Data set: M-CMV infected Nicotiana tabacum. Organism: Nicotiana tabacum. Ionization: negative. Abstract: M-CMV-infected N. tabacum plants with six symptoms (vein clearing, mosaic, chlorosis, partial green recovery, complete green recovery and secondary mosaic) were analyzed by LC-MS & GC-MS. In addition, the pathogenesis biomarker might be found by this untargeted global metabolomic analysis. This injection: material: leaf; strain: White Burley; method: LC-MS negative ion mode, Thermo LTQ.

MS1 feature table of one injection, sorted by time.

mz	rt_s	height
773.5	38	3.3e3
310.0	38	5.5e3
254.0	38	5.2e3
716.6	38	5.2e3
705.8	38	5.0e3
413.9	38	5.0e3
526.9	38	4.8e3
620.1	38	4.7e3
734.6	38	4.5e3
591.8	38	4.5e3
311.9	38	4.5e3
308.1	38	4.4e3
606.8	38	4.3e3
551.1	38	4.3e3
652.9	38	4.2e3
714.8	38	4.2e3
545.6	38	4.1e3
779.9	38	3.9e3
707.5	38	3.9e3
622.0	38	3.9e3
676.9	38	3.9e3
674.8	38	3.6e3
461.0	38	3.6e3
835.7	38	3.5e3
890.2	38	3.5e3
631.9	38	3.5e3
644.8	38	3.4e3
772.9	38	3.4e3
828.0	38	3.3e3
407.0	38	3.3e3
509.9	38	3.2e3
777.6	38	3.1e3
555.1	38	3.1e3
933.6	38	3.0e3
767.6	38	2.8e3
703.2	38	2.7e3
688.6	38	2.5e3
488.0	38	2.5e3
902.9	38	2.4e3
816.7	39	5.4e3
787.7	39	5.3e3
812.8	39	5.3e3
295.0	39	5.1e3
568.8	39	5.0e3
829.1	39	4.6e3
642.8	39	4.5e3
660.8	39	4.5e3
735.5	39	4.5e3
572.0	39	4.5e3
821.8	39	4.4e3
745.0	39	4.2e3
686.0	39	4.1e3
728.2	39	4.1e3
764.8	39	4.0e3
780.5	39	3.7e3
727.0	39	3.7e3
798.6	39	3.6e3
916.4	39	3.6e3
613.8	39	3.6e3
450.9	39	3.6e3
657.8	39	3.4e3
694.4	39	3.4e3
949.8	39	3.3e3
710.7	39	3.1e3
898.3	39	3.1e3
873.9	39	2.9e3
774.5	39	2.6e3
997.8	39	2.5e3
640.9	39	5.4e3
534.9	39	5.4e3
712.6	39	5.3e3
549.0	39	5.0e3
871.7	39	5.0e3
669.4	39	4.9e3
570.6	39	4.9e3
504.9	39	4.7e3
635.6	39	4.4e3
681.9	39	4.2e3
853.7	39	4.1e3
547.8	39	4.0e3
811.7	39	3.8e3
752.8	39	3.7e3
956.3	39	3.7e3
810.7	39	3.6e3
979.3	39	3.6e3
953.6	39	3.0e3
819.0	39	3.0e3
420.0	39	2.9e3
962.0	39	2.9e3
951.7	39	2.9e3
882.0	39	2.6e3
837.5	40	5.1e3
698.9	40	5.1e3
448.0	40	4.8e3
870.9	40	4.6e3
996.0	40	4.5e3
974.8	40	4.2e3
859.8	40	3.8e3
432.2	40	3.8e3
935.4	40	3.7e3
515.1	40	5.5e3
602.8	40	3.5e3
471.0	40	3.5e3
825.6	40	3.4e3
954.3	40	3.2e3
976.6	40	3.1e3
939.6	40	2.6e3
907.9	40	2.2e3
776.1	40	2.1e3
409.1	40	5.5e3
502.0	40	5.1e3
554.0	40	5.1e3
516.0	40	4.6e3
740.9	40	4.3e3
510.9	40	4.1e3
394.1	40	3.8e3
591.0	40	3.7e3
493.1	40	2.8e3
704.3	40	2.7e3
596.2	40	2.4e3
378.0	41	4.4e3
85.0	41	4.2e3
884.8	41	4.1e3
589.2	41	3.8e3
473.2	41	3.7e3
845.0	41	3.4e3
903.9	41	3.0e3
444.0	41	2.8e3
514.1	41	2.8e3
506.0	41	2.7e3
503.9	41	2.6e3
694.1	41	2.5e3
494.3	41	2.3e3
111.1	41	5.1e3
174.2	41	4.8e3
396.1	41	4.7e3
433.1	41	4.5e3
277.1	41	4.1e3
428.1	41	4.0e3
344.1	41	4.0e3
528.2	41	3.4e3
568.1	41	3.1e3
392.0	41	3.0e3
834.0	41	3.0e3
570.1	41	2.9e3
272.1	41	2.3e3
761.3	41	2.2e3
670.2	41	2.1e3
489.1	41	2.1e3
977.6	41	2.1e3
389.1	42	5.5e3
148.3	42	5.1e3
427.0	42	5.1e3
507.0	42	4.2e3
348.1	42	4.2e3
401.0	42	3.9e3
561.9	42	3.5e3
491.2	42	3.4e3
508.1	42	3.3e3
579.1	42	3.3e3
537.0	42	2.9e3
582.0	42	2.9e3
139.0	42	2.9e3
994.8	42	2.9e3
462.1	42	2.7e3
733.1	42	2.6e3
421.3	42	2.6e3
495.0	42	2.6e3
613.0	42	2.4e3
702.0	42	2.3e3
592.0	42	2.3e3
662.2	42	2.0e3
546.2	42	1.9e3
148.1	42	4.3e3
228.1	42	3.8e3
584.2	42	3.0e3
182.1	42	2.9e3
451.0	42	2.9e3
425.1	42	2.4e3
522.1	42	2.4e3
703.8	42	2.3e3
156.3	42	2.3e3
713.0	42	2.2e3
352.1	42	2.1e3
351.1	42	2.0e3
680.3	42	1.7e3
321.1	43	4.1e3
581.3	43	3.6e3
150.1	43	3.6e3
276.7	43	3.5e3
479.1	43	3.0e3
603.2	43	2.5e3
424.0	43	2.4e3
574.1	43	2.2e3
486.1	43	2.1e3
452.0	43	2.0e3
449.9	43	1.6e3
587.1	43	1.5e3
177.0	43	5.3e3
155.1	43	4.2e3
256.3	43	3.6e3
234.9	43	3.3e3
539.2	43	3.2e3
477.5	43	3.0e3
612.0	43	2.3e3
498.0	43	2.0e3
565.0	43	1.9e3
580.1	43	1.9e3
654.0	43	1.9e3
678.0	43	1.8e3
607.9	43	1.8e3
668.9	43	1.8e3
400.0	44	3.6e3
499.0	44	3.3e3
525.9	44	2.5e3
481.9	44	2.5e3
463.9	44	2.4e3
616.2	44	2.3e3
383.0	44	2.3e3
109.0	44	2.1e3
490.0	44	2.0e3
429.0	44	2.0e3
310.1	44	1.9e3
445.9	44	1.8e3
456.0	44	1.7e3
306.1	44	1.6e3
300.9	44	4.2e3
197.0	44	4.0e3
80.3	44	3.9e3
422.1	44	2.6e3
234.1	44	2.4e3
468.0	44	2.4e3
316.9	44	2.3e3
328.1	44	2.0e3
430.2	44	2.0e3
637.6	44	1.9e3
600.4	44	1.7e3
276.0	44	1.6e3
641.1	44	1.6e3
627.0	44	1.3e3
271.0	44	3.3e3
533.0	44	2.3e3
346.0	44	2.1e3
614.3	44	2.1e3
519.1	44	2.0e3
296.9	45	4.4e3
356.9	45	3.5e3
172.1	45	3.3e3
261.9	45	3.3e3
451.3	45	3.0e3
257.0	45	2.9e3
289.0	45	2.4e3
546.9	45	2.1e3
378.0	45	2.1e3
657.0	45	2.0e3
670.9	45	1.8e3
538.9	45	1.8e3
744.2	45	1.8e3
621.5	45	1.6e3
691.1	45	1.6e3
294.9	45	1.5e3
606.1	45	1.1e3
552.9	45	4.2e3
291.1	45	4.0e3
494.7	45	4.0e3
492.7	45	3.9e3
290.1	45	3.9e3
300.2	45	3.5e3
602.0	45	3.4e3
472.8	45	3.1e3
496.6	45	3.1e3
439.2	45	2.9e3
478.2	45	2.8e3
461.1	45	2.7e3
202.0	45	2.4e3
684.8	45	2.4e3
585.1	45	2.4e3
490.4	45	2.1e3
534.7	45	2.0e3
561.0	45	2.0e3
673.2	45	1.7e3
664.4	45	1.7e3
406.9	45	1.6e3
610.8	45	1.6e3
528.0	45	1.5e3
704.9	45	1.4e3
655.8	45	1.2e3
331.9	45	1.2e3
572.5	45	1.1e3
196.1	45	1.1e3
334.9	46	5.2e3
391.1	46	4.2e3
275.0	46	4.0e3
478.0	46	2.9e3
599.3	46	2.3e3
496.0	46	2.2e3
473.3	46	2.0e3
555.8	46	1.9e3
514.7	46	1.8e3
593.0	46	1.7e3
140.1	46	1.3e3
542.8	46	1.1e3
298.3	46	5.2e3
339.0	46	2.5e3
330.9	46	2.2e3
281.1	46	1.9e3
511.6	46	1.6e3
621.0	46	1.3e3
302.1	47	5.1e3
324.0	47	4.5e3
383.8	47	3.5e3
200.3	47	3.5e3
320.1	47	1.9e3
270.0	47	1.9e3
357.9	47	1.8e3
382.1	47	1.4e3
608.8	47	1.2e3
605.0	47	1.1e3
244.2	47	3.9e3
302.9	47	3.4e3
207.0	47	2.0e3
407.9	47	1.3e3
491.9	47	8.4e2
568.0	47	8.0e2
322.6	48	3.5e3
410.4	48	1.1e3
86.3	48	4.3e3
312.8	48	1.3e3
333.9	48	1.1e3
412.1	48	1.0e3
465.9	48	9.8e2
314.1	48	9.0e2
349.8	48	7.0e2
296.2	49	1.7e3
142.2	49	1.2e3
443.0	49	8.7e2
273.0	49	2.9e3
364.0	49	1.8e3
442.0	49	1.2e3
237.8	49	1.2e3
294.0	49	1.2e3
497.0	49	1.1e3
401.1	49	9.7e2
328.3	49	9.0e2
541.1	49	7.6e2
113.1	50	5.3e3
422.9	50	3.3e3
363.1	50	3.2e3
462.4	50	1.2e3
313.8	50	8.5e2
532.5	50	6.9e2
361.5	50	1.1e3
414.2	50	6.8e2
358.4	51	9.4e2
110.1	51	8.6e2
106.0	51	3.8e3
130.0	51	2.5e3
292.2	51	1.6e3
251.8	51	9.7e2
403.3	51	7.0e2
423.5	51	6.9e2
248.0	51	6.8e2
295.8	52	1.1e3
273.1	52	7.5e2
318.1	52	1.6e3
333.1	52	1.5e3
280.7	52	1.0e3
665.2	52	9.3e2
332.4	52	7.0e2
316.4	52	6.9e2
309.2	53	2.7e3
204.1	53	2.3e3
296.5	53	1.9e3
310.2	53	1.6e3
331.3	53	8.2e2
408.4	53	7.0e2
388.1	54	8.7e2
326.0	54	1.3e3
360.2	55	8.8e2
111.1	55	2.8e3
292.4	55	9.3e2
335.2	55	7.8e2
215.0	56	3.1e3
297.3	56	2.2e3
503.3	56	1.3e3
307.0	56	7.2e2
350.1	57	2.6e3
234.1	57	1.5e3
351.2	57	1.2e3
259.1	57	1.1e3
297.0	58	2.0e3
252.5	59	1.2e3
353.7	59	7.8e2
236.1	60	2.1e3
323.0	60	1.7e3
250.8	60	1.6e3
327.1	61	3.8e3
243.0	62	2.8e3
287.1	62	2.0e3
319.8	62	1.9e3
